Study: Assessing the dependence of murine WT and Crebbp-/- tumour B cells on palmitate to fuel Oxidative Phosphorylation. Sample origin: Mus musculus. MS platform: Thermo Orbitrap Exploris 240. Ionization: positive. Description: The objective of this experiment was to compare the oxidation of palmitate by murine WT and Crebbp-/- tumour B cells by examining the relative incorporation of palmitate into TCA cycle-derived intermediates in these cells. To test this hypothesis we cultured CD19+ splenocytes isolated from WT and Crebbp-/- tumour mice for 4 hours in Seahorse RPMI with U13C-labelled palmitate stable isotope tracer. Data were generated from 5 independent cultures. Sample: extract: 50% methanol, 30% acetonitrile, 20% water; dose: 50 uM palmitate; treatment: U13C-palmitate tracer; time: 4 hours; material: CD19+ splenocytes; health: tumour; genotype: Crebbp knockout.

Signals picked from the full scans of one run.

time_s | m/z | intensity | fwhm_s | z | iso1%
158 | 336.148 | 5.4e5 | 3 | - | -
158 | 217.155 | 5.1e5 | 4 | - | -
158 | 184.091 | 3.5e5 | 3 | - | -
158 | 121.040 | 2.9e5 | 3 | - | -
158 | 170.118 | 2.8e5 | 4 | - | -
158 | 86.060 | 2.6e5 | 30 | - | -
158 | 198.112 | 2.4e5 | 5 | - | -
158 | 302.196 | 2.4e5 | 4 | - | -
158 | 258.170 | 2.3e5 | 4 | - | -
158 | 340.358 | 2.0e5 | 4 | - | -
158 | 112.076 | 1.8e5 | 6 | - | -
158 | 172.097 | 1.8e5 | 5 | - | -
158 | 168.066 | 1.6e5 | 4 | - | -
158 | 169.097 | 1.5e5 | 5 | - | -
158 | 368.425 | 1.4e5 | 5 | - | -
158 | 173.092 | 1.4e5 | 4 | - | -
158 | 216.123 | 1.2e5 | 10 | - | -
158 | 438.179 | 1.2e5 | 5 | - | -
158 | 290.123 | 1.2e5 | 38 | - | -
158 | 318.155 | 1.1e5 | 5 | - | -
158 | 158.081 | 1.1e5 | 5 | - | -
158 | 142.086 | 1.1e5 | 13 | - | -
158 | 167.118 | 1.1e5 | 8 | - | -
158 | 298.347 | 9.5e4 | 5 | - | -
158 | 229.118 | 8.8e4 | 29 | - | -
158 | 181.097 | 6.6e4 | 13 | - | -
159 | 312.363 | 2.9e5 | 9 | 1 | 24
159 | 342.373 | 1.0e5 | 8 | - | -
159 | 245.113 | 7.5e4 | 8 | - | -
159 | 143.082 | 6.9e4 | 22 | - | -
160 | 246.170 | 6.3e5 | 5 | 1 | 13
160 | 505.222 | 1.3e5 | 8 | - | -
160 | 261.160 | 1.0e5 | 26 | - | -
160 | 229.061 | 7.9e4 | 4 | - | -
160 | 839.462 | 6.4e4 | 6 | - | -
161 | 315.301 | 2.6e5 | 8 | - | -
161 | 440.149 | 5.7e4 | 4 | - | -
162 | 170.081 | 1.1e6 | 6 | 1 | 9
162 | 280.121 | 4.4e5 | 10 | 1 | 12
163 | 194.085 | 8.9e5 | 13 | - | -
164 | 212.090 | 3.3e5 | 11 | - | -
165 | 867.341 | 5.5e4 | 27 | - | -
165 | 461.139 | 9.9e4 | 62 | - | -
166 | 284.331 | 1.2e5 | 17 | - | -
166 | 657.256 | 1.2e5 | 53 | - | -
167 | 103.087 | 1.1e6 | 4 | - | -
167 | 98.071 | 9.3e5 | 4 | - | -
167 | 124.087 | 2.7e5 | 7 | - | -
167 | 101.071 | 2.5e5 | 4 | - | -
167 | 87.055 | 8.1e4 | 10 | - | -
168 | 109.076 | 1.2e5 | 40 | - | -
168 | 634.271 | 9.2e4 | 80 | - | -
168 | 656.754 | 6.7e4 | 26 | - | -
169 | 212.088 | 3.6e5 | 34 | - | -
169 | 212.052 | 6.6e4 | 19 | - | -
169 | 212.108 | 5.9e4 | 23 | - | -
170 | 551.211 | 1.1e5 | 13 | - | -
171 | 447.161 | 1.3e5 | 67 | - | -
171 | 182.190 | 5.9e4 | 59 | - | -
172 | 445.667 | 1.2e5 | 52 | - | -
173 | 339.170 | 9.1e4 | 21 | - | -
173 | 256.059 | 8.7e4 | 57 | - | -
174 | 550.709 | 2.0e5 | 39 | - | -
174 | 236.168 | 1.6e5 | 10 | - | -
174 | 179.064 | 5.7e4 | 39 | - | -
174 | 467.147 | 5.4e4 | 54 | - | -
175 | 194.085 | 8.7e5 | 13 | - | -
175 | 232.154 | 6.8e5 | 9 | 1 | 14
175 | 656.253 | 5.2e5 | 57 | - | -
175 | 339.621 | 3.2e5 | 65 | - | -
178 | 150.113 | 2.0e5 | 13 | - | -
178 | 182.072 | 1.1e5 | 7 | - | -
178 | 551.708 | 6.0e4 | 55 | - | -
178 | 658.248 | 5.8e4 | 26 | - | -
179 | 453.188 | 7.7e4 | 10 | - | -
179 | 180.065 | 1.1e5 | 9 | - | -
179 | 242.100 | 1.1e5 | 11 | - | -
179 | 616.288 | 6.6e4 | 54 | - | -
180 | 212.084 | 8.8e4 | 25 | - | -
180 | 152.047 | 5.4e4 | 42 | - | -
181 | 236.073 | 1.8e5 | 79 | - | -
182 | 215.094 | 1.9e5 | 33 | - | -
183 | 186.124 | 5.1e5 | 46 | - | -
183 | 212.103 | 3.0e5 | 5 | - | -
184 | 97.040 | 6.6e4 | 62 | - | -
185 | 178.123 | 3.9e5 | 66 | - | -
186 | 536.141 | 6.3e4 | 29 | - | -
187 | 268.104 | 8.0e5 | 10 | 1 | 14
187 | 479.192 | 4.7e5 | 10 | - | -
188 | 157.170 | 1.0e5 | 34 | - | -
188 | 104.107 | 6.9e4 | 82 | - | -
188 | 212.139 | 6.2e4 | 16 | - | -
189 | 194.085 | 9.0e5 | 5 | - | -
189 | 103.087 | 8.9e5 | 5 | - | -
189 | 98.071 | 7.1e5 | 5 | - | -
189 | 124.087 | 2.8e5 | 6 | - | -
189 | 140.082 | 7.6e4 | 9 | - | -
190 | 276.181 | 7.4e5 | 13 | 1 | 15
190 | 282.201 | 6.8e5 | 11 | - | -
190 | 480.196 | 9.3e4 | 9 | - | -
190 | 299.258 | 6.3e4 | 181 | - | -
191 | 101.071 | 1.6e5 | 6 | - | -
191 | 162.076 | 9.4e4 | 15 | - | -
193 | 283.263 | 5.6e4 | 177 | - | -
195 | 194.085 | 8.7e5 | 10 | - | -
196 | 238.092 | 7.1e4 | 80 | - | -
197 | 340.123 | 7.7e4 | 46 | - | -
198 | 136.062 | 1.3e5 | 15 | - | -
200 | 100.078 | 6.0e4 | 10 | - | -
201 | 212.109 | 7.3e4 | 17 | - | -
202 | 210.134 | 6.8e4 | 12 | - | -
204 | 215.094 | 1.8e5 | 18 | - | -
205 | 132.066 | 7.7e4 | 13 | - | -
205 | 115.087 | 7.3e4 | 8 | - | -
205 | 328.202 | 6.6e4 | 202 | - | -
206 | 194.085 | 8.5e5 | 12 | - | -
206 | 103.087 | 1.8e5 | 4 | - | -
206 | 85.076 | 1.7e5 | 7 | - | -
206 | 114.055 | 9.4e4 | 30 | - | -
206 | 175.108 | 6.0e4 | 16 | - | -
207 | 258.058 | 1.9e5 | 12 | - | -
207 | 228.269 | 1.2e5 | 27 | - | -
207 | 212.110 | 5.6e4 | 16 | - | -
208 | 114.066 | 3.1e5 | 10 | - | -
208 | 253.103 | 2.6e5 | 12 | - | -
208 | 218.066 | 2.0e5 | 14 | - | -
208 | 325.154 | 8.1e4 | 10 | - | -
209 | 200.055 | 1.2e5 | 11 | - | -
209 | 242.158 | 5.5e4 | 42 | - | -
210 | 221.149 | 1.5e5 | 10 | - | -
210 | 158.118 | 5.7e4 | 52 | - | -
211 | 219.142 | 9.0e5 | 13 | - | -
211 | 220.145 | 4.1e5 | 12 | - | -
212 | 166.072 | 8.7e4 | 9 | - | -
212 | 250.209 | 5.7e4 | 32 | - | -
213 | 212.137 | 7.0e4 | 84 | - | -
218 | 149.060 | 1.0e5 | 19 | - | -
218 | 487.285 | 5.4e4 | 63 | - | -
219 | 194.085 | 9.1e5 | 10 | - | -
219 | 189.073 | 2.3e5 | 14 | - | -
220 | 120.081 | 7.6e5 | 11 | 1 | 11
220 | 167.090 | 5.7e5 | 11 | - | -
220 | 229.155 | 5.5e4 | 19 | - | -
220 | 426.182 | 5.5e4 | 63 | - | -
220 | 186.124 | 4.6e5 | 17 | - | -
220 | 377.174 | 3.0e5 | 12 | 1 | 17
220 | 226.082 | 8.0e4 | 11 | - | -
221 | 215.094 | 1.8e5 | 18 | - | -
221 | 548.297 | 1.1e5 | 12 | 1 | 39
221 | 404.185 | 7.5e4 | 11 | - | -
221 | 212.139 | 6.9e4 | 35 | - | -
223 | 212.054 | 5.7e4 | 38 | - | -
223 | 154.086 | 5.5e4 | 32 | - | -
225 | 253.264 | 1.5e5 | 26 | 1 | 23
226 | 151.123 | 1.1e5 | 75 | - | -
228 | 212.089 | 3.9e5 | 40 | - | -
228 | 103.087 | 1.3e5 | 6 | - | -
228 | 319.055 | 9.5e4 | 13 | - | -
229 | 530.143 | 7.1e4 | 11 | - | -
230 | 298.115 | 6.5e4 | 11 | - | -
231 | 197.154 | 6.0e4 | 116 | - | -
235 | 100.075 | 1.6e5 | 4 | - | -
235 | 271.227 | 7.6e4 | 188 | - | -
236 | 527.157 | 5.6e4 | 54 | - | -
238 | 573.174 | 2.4e5 | 12 | 1 | 21
238 | 362.086 | 1.6e5 | 15 | - | -
239 | 103.087 | 8.3e5 | 4 | - | -
239 | 137.046 | 3.7e5 | 10 | - | -
239 | 87.055 | 7.6e4 | 21 | - | -
240 | 194.118 | 8.6e5 | 86 | - | -
240 | 186.124 | 5.8e5 | 7 | - | -
240 | 458.671 | 1.4e5 | 19 | 2 | 30
240 | 564.214 | 9.9e4 | 20 | - | -
240 | 511.108 | 7.7e4 | 21 | - | -
240 | 239.113 | 6.3e4 | 6 | - | -
240 | 600.185 | 6.3e4 | 9 | - | -
240 | 199.169 | 6.3e4 | 61 | - | -
240 | 685.260 | 5.4e4 | 17 | - | -
241 | 239.099 | 1.0e5 | 12 | - | -
241 | 239.097 | 9.2e4 | 10 | - | -
241 | 577.720 | 8.5e4 | 13 | - | -
241 | 202.144 | 5.5e4 | 60 | - | -
242 | 239.098 | 1.2e5 | 9 | - | -
242 | 240.106 | 1.0e5 | 12 | - | -
242 | 494.158 | 6.7e4 | 20 | - | -
243 | 103.087 | 1.0e6 | 5 | - | -
243 | 98.071 | 4.9e5 | 4 | - | -
243 | 683.264 | 3.6e5 | 18 | 1 | 30
243 | 88.076 | 3.4e5 | 126 | - | -
243 | 101.071 | 2.6e5 | 4 | - | -
243 | 277.062 | 2.1e5 | 16 | - | -
243 | 124.087 | 2.0e5 | 7 | - | -
243 | 688.293 | 1.3e5 | 11 | - | -
243 | 140.082 | 8.5e4 | 6 | - | -
243 | 144.102 | 8.3e4 | 20 | - | -
243 | 312.159 | 7.0e4 | 12 | - | -
243 | 401.195 | 6.2e4 | 72 | - | -
244 | 409.212 | 3.6e5 | 16 | 1 | 17
244 | 213.101 | 1.2e5 | 7 | - | -
245 | 261.088 | 1.3e6 | 17 | 1 | 9
